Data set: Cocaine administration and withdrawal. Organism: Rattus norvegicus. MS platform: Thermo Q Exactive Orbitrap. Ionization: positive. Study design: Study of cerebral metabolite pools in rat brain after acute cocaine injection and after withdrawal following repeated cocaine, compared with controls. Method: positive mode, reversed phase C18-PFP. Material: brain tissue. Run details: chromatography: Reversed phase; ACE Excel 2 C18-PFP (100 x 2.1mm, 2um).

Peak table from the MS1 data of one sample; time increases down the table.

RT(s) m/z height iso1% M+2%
31 146.2 8.5e5 - -
33 150.9 3.4e6 15 16
33 219.9 3.8e5 - -
33 166.1 2.5e5 - -
33 121.0 2.4e5 - -
33 148.9 2.3e5 - -
33 105.1 1.5e6 14 -
33 166.9 6.5e5 - -
33 133.0 4.2e5 15 25
33 232.8 2.6e5 - -
33 178.9 1.8e5 - -
33 122.9 7.7e6 13 14
33 218.8 1.4e6 - -
33 136.9 1.1e6 - -
33 138.9 6.6e5 5 -
33 164.8 5.1e5 - -
33 220.8 4.3e5 18 -
33 119.1 3.7e5 - -
33 138.1 3.5e5 - -
34 103.3 6.0e5 - -
34 234.8 2.6e5 19 -
34 89.3 2.5e5 - -
35 147.1 2.0e6 8 -
37 191.0 4.7e5 - -
37 342.8 2.3e5 - -
37 259.0 2.2e5 - -
37 107.1 5.4e5 - -
37 168.9 4.8e5 - -
37 207.0 2.9e5 23 18
37 274.9 2.7e5 - -
37 494.6 1.8e5 - -
37 326.8 1.6e5 - -
37 194.1 4.6e5 - -
38 213.2 5.0e5 - -
38 178.1 2.1e5 - -
38 197.2 2.0e5 - -
38 175.2 9.7e6 8 1
38 156.2 2.7e6 8 -
38 222.1 9.1e5 10 8
38 206.1 3.8e5 - -
38 164.1 2.8e5 - -
38 358.1 2.6e5 - -
38 180.1 2.0e5 - -
38 104.2 1.3e6 6 -
38 106.2 9.0e5 - -
38 133.2 5.1e5 - -
38 142.1 5.0e5 14 -
38 329.8 3.3e5 - -
38 324.9 2.5e5 - -
38 338.9 1.7e5 - -
38 318.2 1.7e5 - -
39 90.1 6.6e6 4 -
39 367.2 7.0e5 - -
39 126.1 2.9e5 - -
39 398.9 2.1e5 - -
39 292.8 2.0e5 - -
39 134.2 1.7e5 17 -
39 308.9 1.6e5 - -
39 184.1 1.1e7 6 -
39 147.1 8.2e6 - -
39 216.1 6.4e5 10 -
39 130.2 1.9e5 - -
40 120.2 1.1e6 - -
40 132.2 3.6e5 - -
40 277.1 2.2e5 - -
40 162.2 5.3e6 11 -
40 258.2 4.7e6 10 2
40 148.1 7.0e6 6 1
40 334.9 4.0e5 12 -
40 327.7 2.8e5 - -
41 198.1 8.0e5 10 -
41 121.2 4.5e5 6 -
41 349.9 3.0e5 15 13
41 241.0 2.7e5 12 -
41 357.0 2.1e5 - -
41 342.8 1.6e5 26 -
41 166.1 1.5e6 9 8
41 286.0 8.4e5 8 7
41 278.9 7.6e5 10 3
41 170.1 7.0e5 12 4
41 169.2 4.2e5 - -
41 248.1 3.3e5 11 -
41 285.1 2.2e5 - -
42 205.2 4.3e5 15 -
42 440.8 4.9e5 17 6
42 222.0 4.4e5 - -
42 173.1 2.8e5 - -
42 309.1 2.6e5 - -
42 99.1 1.8e5 - -
43 146.2 6.0e5 - -
43 127.1 4.2e5 9 17
43 782.7 4.1e5 24 15
43 310.1 3.3e5 15 -
43 191.1 3.1e5 6 5
43 514.8 2.4e5 20 -
43 325.0 1.8e5 - -
43 93.1 2.0e7 3 1
43 110.2 2.2e6 - -
43 111.0 1.7e6 5 -
43 684.8 1.3e6 28 7
